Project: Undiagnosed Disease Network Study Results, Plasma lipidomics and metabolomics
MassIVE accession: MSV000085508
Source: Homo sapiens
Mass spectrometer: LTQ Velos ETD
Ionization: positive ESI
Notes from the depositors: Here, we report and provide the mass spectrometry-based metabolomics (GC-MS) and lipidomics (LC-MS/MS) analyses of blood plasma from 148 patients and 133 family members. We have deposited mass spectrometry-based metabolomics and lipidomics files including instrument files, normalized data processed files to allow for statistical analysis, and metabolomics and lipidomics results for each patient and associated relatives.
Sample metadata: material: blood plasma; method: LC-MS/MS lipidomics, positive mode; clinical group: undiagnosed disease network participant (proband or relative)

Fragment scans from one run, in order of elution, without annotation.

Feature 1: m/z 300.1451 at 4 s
97.0318; 11 | 97.9969; 5 | 125.1646; 4 | 142.0016; 7 | 148.9385; 6 | 180.8923; 6 | 186.2304; 7 | 195.0178; 5 | 214.9854; 14 | 239.7858; 12 | 241.0626; 21 | 242.2722; 10 | 254.2843; 8 | 255.7104; 4 | 258.7859; 6 | 272.1530; 10 | 282.2794; 95 | 283.2551; 100

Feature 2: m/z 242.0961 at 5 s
111.1275; 8 | 122.0529; 5 | 128.1542; 8 | 150.1499; 5 | 154.1856; 20 | 156.8278; 15 | 182.1401; 28 | 183.2226; 11 | 184.1452; 8 | 199.1981; 24 | 206.0268; 14 | 223.2508; 8 | 224.2393; 100 | 225.1939; 44

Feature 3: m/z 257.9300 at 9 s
86.1159; 5 | 101.0799; 5 | 125.0291; 12 | 128.0865; 7 | 139.9474; 6 | 155.1680; 17 | 168.0593; 14 | 169.0877; 5 | 173.0208; 8 | 199.1602; 7 | 213.2632; 17 | 214.1493; 6 | 215.1718; 11 | 221.9582; 15 | 223.1509; 8 | 230.1997; 8 | 240.1427; 100 | 241.0799; 57 | 245.9756; 14

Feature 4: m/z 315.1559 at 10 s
123.0259; 4 | 128.0505; 12 | 133.0025; 9 | 159.1917; 13 | 161.0721; 6 | 169.0276; 5 | 187.1482; 43 | 195.0904; 11 | 210.8638; 12 | 229.2330; 6 | 231.0410; 7 | 233.2447; 10 | 242.2529; 13 | 255.1159; 50 | 257.2301; 68 | 258.0977; 11 | 269.0736; 30 | 273.2851; 26 | 279.2535; 20 | 285.2048; 7 | 296.2828; 38 | 297.2291; 100

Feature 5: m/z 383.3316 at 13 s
121.0704; 8 | 157.0689; 8 | 197.1528; 9 | 221.1418; 6 | 223.2169; 12 | 263.0428; 13 | 279.2043; 6 | 280.8413; 10 | 282.0135; 8 | 285.0497; 25 | 295.1745; 9 | 297.3389; 7 | 309.2283; 11 | 323.0298; 41 | 327.0711; 10 | 339.3047; 10 | 341.0891; 7 | 347.6724; 12 | 352.9233; 8 | 365.0980; 100 | 365.9693; 14 | 366.9715; 7

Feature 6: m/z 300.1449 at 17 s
106.0371; 5 | 107.0682; 5 | 111.0620; 10 | 131.1195; 7 | 135.9362; 6 | 167.0385; 19 | 199.0736; 7 | 210.1844; 31 | 213.1159; 38 | 219.2312; 5 | 239.1970; 7 | 240.1870; 33 | 240.9945; 9 | 242.0405; 8 | 264.2947; 10 | 268.1100; 10 | 281.2963; 6 | 283.2192; 100

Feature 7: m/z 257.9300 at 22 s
88.1097; 11 | 143.9576; 5 | 170.0964; 13 | 186.2208; 6 | 192.8428; 9 | 196.1688; 4 | 197.8539; 6 | 199.0799; 9 | 239.1017; 31 | 240.2590; 100 | 241.1298; 75

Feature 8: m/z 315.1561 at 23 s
69.0822; 6 | 101.0338; 27 | 112.0736; 8 | 129.0052; 9 | 179.0036; 7 | 187.1598; 21 | 195.1132; 9 | 214.8691; 8 | 235.0902; 7 | 249.0909; 8 | 251.1235; 9 | 252.2084; 9 | 253.9876; 7 | 255.1772; 16 | 256.0017; 17 | 257.2374; 71 | 271.1805; 8 | 273.2697; 12 | 279.2951; 13 | 280.1923; 12 | 286.1164; 10 | 297.2765; 100

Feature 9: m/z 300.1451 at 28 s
111.0246; 10 | 135.1546; 5 | 169.1831; 10 | 177.1065; 8 | 186.0107; 5 | 188.0260; 7 | 195.1668; 7 | 198.2202; 7 | 212.1500; 12 | 229.1311; 4 | 252.1536; 10 | 254.0646; 5 | 258.0285; 20 | 264.2366; 6 | 282.1943; 100 | 283.1158; 82

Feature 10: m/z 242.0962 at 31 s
98.0355; 6 | 126.0786; 8 | 128.0285; 5 | 141.1234; 30 | 146.1746; 14 | 167.1732; 4 | 169.1031; 6 | 175.1837; 9 | 179.0761; 13 | 182.0073; 36 | 183.1533; 8 | 186.1865; 10 | 193.2386; 14 | 198.1750; 12 | 201.0085; 12 | 207.0610; 13 | 222.1577; 12 | 224.1915; 100 | 225.2038; 42

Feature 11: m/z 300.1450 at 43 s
180.9044; 6 | 191.0968; 4 | 209.1295; 6 | 213.0973; 8 | 215.0362; 17 | 225.0722; 9 | 226.1254; 7 | 241.0457; 5 | 258.2451; 8 | 259.1125; 9 | 264.1653; 4 | 265.0212; 15 | 282.0738; 63 | 283.2476; 100

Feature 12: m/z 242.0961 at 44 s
106.0648; 2 | 196.0784; 1 | 201.0692; 1 | 242.0962; 100

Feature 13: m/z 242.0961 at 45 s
98.0964; 4 | 123.0686; 4 | 137.0788; 16 | 155.0774; 5 | 168.0757; 19 | 171.1746; 7 | 182.2290; 16 | 184.0972; 24 | 200.1089; 9 | 201.0024; 21 | 209.2558; 6 | 219.0337; 5 | 221.9712; 19 | 224.1539; 100 | 225.1624; 46

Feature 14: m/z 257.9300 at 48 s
121.1121; 6 | 144.1830; 8 | 152.9427; 5 | 157.0231; 12 | 173.1074; 5 | 186.0729; 5 | 197.0327; 18 | 198.1185; 17 | 213.2605; 15 | 214.0154; 12 | 216.2236; 19 | 217.1246; 13 | 226.2443; 22 | 229.1839; 8 | 240.2162; 100

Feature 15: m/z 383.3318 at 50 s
151.0802; 7 | 192.9001; 10 | 211.1809; 6 | 228.1236; 5 | 249.2744; 4 | 251.1530; 9 | 257.2367; 4 | 267.2107; 8 | 285.0200; 15 | 293.0427; 5 | 298.8427; 4 | 317.3898; 5 | 319.9261; 4 | 322.9421; 41 | 324.0032; 10 | 337.3227; 15 | 340.9757; 6 | 347.1321; 11 | 351.2981; 5 | 357.1219; 6 | 365.1335; 100 | 366.2581; 21

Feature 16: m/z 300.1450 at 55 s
81.1126; 7 | 88.0331; 6 | 113.0408; 6 | 151.1950; 4 | 166.9618; 7 | 211.1259; 5 | 212.1763; 11 | 215.0504; 10 | 218.1109; 5 | 230.2142; 11 | 241.1197; 5 | 242.0493; 11 | 254.1538; 8 | 268.1520; 5 | 271.1806; 7 | 272.2762; 5 | 282.2030; 92 | 283.1877; 100

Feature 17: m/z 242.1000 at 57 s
106.0645; 1 | 201.0692; 1 | 242.0962; 100

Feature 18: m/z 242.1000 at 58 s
81.0379; 4 | 137.0520; 7 | 156.1056; 19 | 178.1211; 16 | 181.1620; 21 | 182.1555; 44 | 183.8554; 44 | 198.0313; 5 | 200.9565; 23 | 202.1826; 7 | 224.1251; 100

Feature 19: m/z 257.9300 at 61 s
58.0870; 6 | 106.9896; 6 | 130.9126; 5 | 142.0895; 9 | 153.0856; 15 | 156.0430; 21 | 167.1324; 6 | 168.1203; 4 | 170.0665; 28 | 174.2225; 6 | 181.0435; 7 | 198.1398; 23 | 210.8861; 8 | 214.2576; 12 | 215.0304; 5 | 229.8513; 8 | 239.1954; 11 | 240.1330; 100 | 241.1159; 84

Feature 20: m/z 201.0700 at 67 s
85.1121; 10 | 88.1079; 100 | 129.0808; 14 | 141.0516; 10 | 155.0550; 15 | 158.0870; 5 | 159.1402; 9 | 160.0315; 20 | 169.0267; 5 | 174.0489; 6 | 182.1851; 5 | 183.0575; 9

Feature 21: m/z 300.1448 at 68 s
179.0918; 7 | 183.0825; 5 | 193.1181; 5 | 194.0927; 18 | 215.0123; 6 | 226.2867; 9 | 241.0401; 12 | 254.0565; 13 | 256.1786; 5 | 258.1605; 27 | 259.2815; 10 | 264.1489; 23 | 265.2652; 14 | 272.0923; 6 | 282.1005; 34 | 283.1088; 100

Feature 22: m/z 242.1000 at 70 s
106.0648; 1 | 171.1132; 1 | 201.0691; 1 | 242.0961; 100

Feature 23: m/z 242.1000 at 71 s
111.0253; 10 | 123.0151; 12 | 129.1659; 4 | 138.0083; 4 | 152.1658; 6 | 154.0130; 8 | 154.9893; 6 | 166.1732; 10 | 181.9907; 26 | 195.1600; 8 | 195.9020; 12 | 199.0886; 9 | 200.1405; 24 | 206.2407; 5 | 210.1462; 22 | 212.9496; 5 | 214.1348; 23 | 219.0204; 18 | 223.0894; 6 | 224.1405; 100 | 225.0146; 44

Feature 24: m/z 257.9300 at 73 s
156.1482; 15 | 170.0715; 11 | 173.2020; 10 | 199.9493; 5 | 213.1921; 7 | 235.0027; 7 | 240.2512; 100 | 241.1617; 20

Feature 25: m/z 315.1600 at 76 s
123.0247; 13 | 128.0695; 9 | 139.1536; 11 | 140.1179; 10 | 161.2039; 10 | 183.2116; 16 | 187.1580; 100 | 199.1219; 20 | 215.0424; 15 | 222.9608; 9 | 237.1618; 8 | 239.2901; 9 | 240.9947; 25 | 255.0700; 13 | 256.0982; 40 | 257.0265; 95 | 269.1069; 36 | 270.7920; 9 | 273.1178; 44 | 280.3217; 34 | 297.2725; 66 | 298.1601; 52

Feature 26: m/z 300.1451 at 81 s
88.0748; 8 | 197.8329; 12 | 208.1104; 6 | 211.2115; 7 | 212.1738; 10 | 213.1893; 27 | 224.1562; 4 | 254.1771; 29 | 258.1591; 10 | 259.2902; 6 | 281.2525; 25 | 282.2808; 87 | 283.1993; 100

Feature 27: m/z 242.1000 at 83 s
106.0646; 1 | 201.0702; 1 | 242.0962; 100

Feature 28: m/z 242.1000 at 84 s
81.0513; 11 | 113.0458; 5 | 146.0227; 8 | 157.1492; 10 | 158.1936; 21 | 168.1821; 6 | 183.2145; 30 | 186.1701; 10 | 200.0702; 31 | 204.1557; 7 | 205.0720; 4 | 211.1193; 5 | 215.9767; 9 | 224.2761; 100 | 225.1196; 17

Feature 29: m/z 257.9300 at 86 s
85.0516; 9 | 117.1490; 4 | 134.8830; 10 | 140.0850; 6 | 141.1613; 10 | 144.0751; 8 | 153.1862; 6 | 156.1241; 5 | 159.0824; 13 | 170.0913; 12 | 180.0968; 11 | 184.0736; 6 | 199.1579; 13 | 202.2456; 14 | 232.1363; 16 | 239.2479; 17 | 240.2523; 100 | 241.1627; 86

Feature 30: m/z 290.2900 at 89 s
128.9289; 10 | 168.9950; 11 | 171.0693; 4 | 185.1097; 9 | 205.0480; 6 | 218.0832; 5 | 227.0426; 27 | 227.8927; 8 | 230.2663; 9 | 231.1563; 7 | 232.0423; 6 | 245.1982; 5 | 248.0776; 11 | 256.0596; 5 | 272.3404; 22 | 273.1194; 100 | 273.9273; 5

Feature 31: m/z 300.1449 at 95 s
88.0717; 10 | 99.9725; 8 | 114.0865; 7 | 124.9399; 6 | 140.0162; 6 | 168.1346; 8 | 197.0928; 7 | 197.9731; 5 | 215.0508; 8 | 223.2242; 7 | 226.2761; 23 | 236.2958; 18 | 240.0118; 35 | 240.8212; 6 | 242.2896; 7 | 256.2227; 4 | 259.1507; 5 | 264.8196; 8 | 277.0106; 5 | 282.1042; 100 | 283.1327; 74

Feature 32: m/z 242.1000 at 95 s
106.0646; 1 | 201.0700; 1 | 242.0962; 100

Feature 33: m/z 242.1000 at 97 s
81.9467; 7 | 83.0699; 6 | 110.9532; 18 | 128.1170; 8 | 154.9169; 21 | 156.1061; 10 | 163.1188; 10 | 169.0850; 7 | 181.1099; 4 | 182.0987; 29 | 185.8583; 10 | 199.8231; 17 | 201.0552; 19 | 206.0852; 10 | 207.1746; 14 | 208.2185; 12 | 224.1378; 100 | 225.1216; 27

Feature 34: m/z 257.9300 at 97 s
98.9750; 36 | 186.0577; 17 | 214.9549; 16 | 257.9337; 100

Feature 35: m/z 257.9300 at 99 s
169.0934; 8 | 173.1014; 4 | 198.1747; 17 | 200.9695; 12 | 205.0498; 7 | 214.1902; 11 | 215.1484; 8 | 215.9953; 8 | 216.9451; 4 | 219.8589; 6 | 229.0659; 14 | 236.9376; 6 | 240.2834; 100 | 241.1902; 36

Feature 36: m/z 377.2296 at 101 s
114.9332; 9 | 123.0100; 6 | 144.0638; 12 | 170.9124; 7 | 176.1850; 7 | 210.8019; 7 | 256.8922; 31 | 260.8621; 53 | 261.0436; 9 | 274.8932; 17 | 278.8514; 100 | 278.8783; 24 | 279.0519; 8 | 284.2390; 7 | 296.8638; 77 | 314.8748; 11 | 316.8186; 36 | 316.9027; 8 | 334.8295; 12 | 340.8293; 29 | 358.8385; 20 | 374.0826; 7

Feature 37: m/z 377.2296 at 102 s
137.0274; 6 | 222.1841; 4 | 233.0049; 4 | 236.1297; 4 | 254.2155; 4 | 278.8357; 33 | 316.8457; 36 | 317.7439; 18 | 319.2227; 11 | 333.1349; 8 | 335.0177; 5 | 350.0691; 9 | 358.9252; 100 | 359.9369; 10 | 361.0866; 10

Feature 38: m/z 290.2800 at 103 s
158.0429; 5 | 169.0943; 12 | 185.1053; 6 | 227.1242; 16 | 272.2018; 10 | 273.0768; 100

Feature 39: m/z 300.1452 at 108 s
71.0520; 5 | 88.0981; 7 | 136.9498; 7 | 141.0352; 5 | 185.2339; 7 | 211.1404; 5 | 240.1595; 25 | 240.9312; 24 | 256.2023; 9 | 258.8471; 15 | 268.0145; 16 | 270.1670; 8 | 272.0752; 9 | 279.1500; 4 | 282.2213; 62 | 283.2330; 100

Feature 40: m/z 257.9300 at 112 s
124.1135; 7 | 125.0620; 7 | 144.1335; 8 | 170.1625; 8 | 215.1160; 6 | 226.2021; 15 | 229.2353; 5 | 230.2334; 6 | 240.1087; 100 | 241.0991; 51 | 242.9171; 13

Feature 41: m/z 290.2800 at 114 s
128.9548; 6 | 169.0464; 9 | 227.0827; 28 | 230.1051; 11 | 248.1548; 10 | 272.9869; 100

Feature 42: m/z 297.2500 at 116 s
95.0336; 4 | 123.0482; 5 | 137.1431; 10 | 156.0615; 9 | 165.0122; 7 | 171.0834; 5 | 182.1557; 5 | 201.0922; 6 | 209.1187; 5 | 223.0863; 6 | 235.1730; 12 | 237.1404; 8 | 237.9478; 6 | 239.0792; 16 | 251.1701; 15 | 253.1994; 7 | 261.1160; 4 | 265.1148; 8 | 269.2603; 5 | 278.2018; 4 | 279.1275; 100 | 280.0267; 10

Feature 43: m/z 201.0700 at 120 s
101.0249; 20 | 114.1143; 90 | 141.8789; 17 | 153.1742; 30 | 155.0830; 14 | 159.8859; 100 | 172.0523; 55 | 173.0379; 25 | 174.1689; 35 | 176.1584; 28 | 183.0656; 25

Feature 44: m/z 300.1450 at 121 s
95.0921; 6 | 109.0854; 7 | 128.0463; 11 | 135.9972; 5 | 140.0287; 7 | 169.1777; 10 | 187.0779; 7 | 217.2090; 9 | 218.9269; 7 | 227.0675; 12 | 230.0977; 5 | 240.2853; 12 | 241.0940; 7 | 242.0766; 5 | 244.0494; 6 | 255.2565; 6 | 256.2784; 16 | 258.8553; 8 | 264.3007; 9 | 272.2054; 9 | 282.3417; 68 | 283.1399; 100

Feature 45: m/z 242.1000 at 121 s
106.0645; 1 | 201.0688; 1 | 242.0962; 100

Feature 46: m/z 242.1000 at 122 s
80.9281; 5 | 98.0609; 14 | 112.9917; 9 | 123.0822; 6 | 140.9528; 4 | 154.1129; 13 | 156.0935; 10 | 156.8409; 6 | 169.1311; 4 | 181.0069; 11 | 182.0645; 47 | 183.0357; 14 | 196.1545; 25 | 198.1451; 13 | 201.1964; 4 | 202.0170; 5 | 205.0867; 7 | 214.1722; 28 | 224.1447; 100

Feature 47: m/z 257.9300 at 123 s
98.9752; 71 | 142.1584; 22 | 156.1745; 33 | 186.0574; 35 | 214.9540; 24 | 240.1978; 24 | 257.9333; 100

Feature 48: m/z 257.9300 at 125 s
126.1677; 6 | 140.1833; 4 | 142.1302; 28 | 170.2027; 9 | 171.1022; 10 | 183.2325; 16 | 198.0997; 28 | 211.7550; 6 | 214.2025; 6 | 216.0930; 6 | 217.1198; 5 | 222.1542; 10 | 229.2308; 9 | 230.1194; 11 | 240.2401; 100 | 241.1917; 66

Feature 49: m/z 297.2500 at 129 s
127.9234; 6 | 133.1060; 5 | 141.0778; 5 | 191.0952; 6 | 194.1606; 6 | 195.1154; 9 | 197.8188; 6 | 199.1362; 5 | 208.9051; 7 | 222.9149; 6 | 233.2217; 13 | 235.2081; 6 | 237.1075; 8 | 239.1952; 8 | 251.1817; 10 | 253.0032; 11 | 261.1338; 16 | 265.2138; 19 | 269.3143; 12 | 279.1478; 100 | 280.2382; 7 | 288.2377; 4

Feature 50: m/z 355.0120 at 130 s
202.9579; 5 | 229.2078; 11 | 247.0980; 10 | 265.0617; 11 | 293.0145; 45 | 295.0312; 62 | 309.0294; 100 | 310.2990; 5 | 311.1801; 15 | 336.1703; 8 | 337.0466; 71 | 338.3477; 6

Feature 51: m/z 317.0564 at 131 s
270.9964; 100 | 289.0566; 34 | 299.0091; 69

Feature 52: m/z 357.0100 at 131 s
143.0818; 2 | 229.0824; 1 | 240.9981; 1 | 247.0929; 11 | 248.0960; 1 | 252.9975; 2 | 267.0135; 3 | 295.0093; 2 | 295.9937; 1 | 296.9875; 17 | 310.0096; 1 | 311.0031; 15 | 313.0183; 1 | 338.9977; 1 | 357.0090; 100

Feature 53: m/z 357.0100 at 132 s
209.2312; 6 | 227.1613; 4 | 241.0617; 10 | 247.0721; 9 | 265.2302; 5 | 294.0898; 6 | 295.0812; 19 | 296.0380; 8 | 297.0309; 66 | 311.0349; 100 | 312.0577; 5 | 313.0298; 14 | 338.4086; 23 | 339.1158; 52 | 340.2281; 10 | 347.2532; 5 | 348.7072; 13

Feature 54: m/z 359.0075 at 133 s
157.0619; 4 | 189.1663; 5 | 229.1905; 4 | 239.2411; 10 | 242.1897; 4 | 242.9873; 20 | 247.0284; 15 | 271.0957; 6 | 295.9967; 7 | 296.8789; 28 | 297.9833; 11 | 299.0611; 40 | 311.9519; 16 | 312.9925; 100 | 315.0439; 13 | 327.1306; 6 | 338.9924; 26 | 340.0428; 26 | 341.0798; 91 | 342.0170; 8

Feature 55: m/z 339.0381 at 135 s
163.9614; 4 | 279.0775; 8 | 281.0140; 100 | 293.0840; 13 | 295.1219; 4 | 303.1640; 6 | 310.9858; 61 | 321.1489; 26

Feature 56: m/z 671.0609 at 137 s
239.0479; 8 | 339.8918; 9 | 354.9537; 100 | 360.9686; 9 | 393.6606; 8 | 424.9580; 17 | 472.8881; 16 | 511.9917; 13 | 572.9111; 43 | 577.9143; 11 | 610.3288; 8 | 611.0523; 9 | 612.6367; 19 | 613.3724; 12 | 622.0763; 10 | 625.2250; 13 | 634.9364; 21 | 639.2371; 14 | 652.5689; 12 | 653.9451; 19 | 658.9727; 8 | 663.0574; 11

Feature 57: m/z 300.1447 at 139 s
168.0534; 5 | 212.0950; 6 | 240.2679; 10 | 242.1423; 6 | 256.0780; 10 | 271.0003; 4 | 282.1619; 36 | 283.1293; 100 | 285.1258; 8

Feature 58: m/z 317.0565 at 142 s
88.1090; 5 | 162.1757; 7 | 192.1158; 7 | 193.1865; 6 | 197.0099; 5 | 201.0995; 5 | 202.0211; 13 | 250.1026; 4 | 253.2888; 5 | 257.0855; 29 | 259.0356; 13 | 271.0500; 75 | 272.0185; 12 | 285.1925; 11 | 289.0479; 57 | 297.9948; 26 | 299.0210; 100 | 299.9810; 12

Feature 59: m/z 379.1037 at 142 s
321.0638; 100 | 333.1629; 8 | 361.2884; 18 | 362.2551; 7 | 370.7386; 18

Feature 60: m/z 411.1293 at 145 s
127.0155; 26 | 197.0578; 14 | 227.0681; 100 | 351.1326; 5 | 353.0773; 12

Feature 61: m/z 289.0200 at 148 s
113.0870; 14 | 123.9523; 8 | 127.0269; 16 | 131.1097; 8 | 147.0429; 8 | 159.1631; 18 | 163.1692; 17 | 166.9918; 9 | 175.1452; 9 | 177.0895; 100 | 178.0114; 11 | 184.1367; 11 | 195.1097; 14 | 211.1857; 9 | 225.1574; 8 | 229.2775; 32 | 230.1475; 15 | 257.1926; 16 | 259.1200; 9 | 270.2837; 17 | 271.2245; 63 | 272.2309; 16

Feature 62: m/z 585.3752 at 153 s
202.1301; 5 | 284.0995; 23 | 298.2162; 6 | 299.1159; 100 | 302.0778; 5 | 385.3006; 7 | 402.1684; 7 | 467.3820; 13 | 485.2971; 36 | 567.2279; 6 | 568.1981; 21 | 576.3239; 4

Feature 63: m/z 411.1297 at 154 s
90.0434; 5 | 127.0157; 27 | 128.9537; 10 | 197.0580; 9 | 218.7711; 6 | 227.0683; 100 | 353.0766; 17
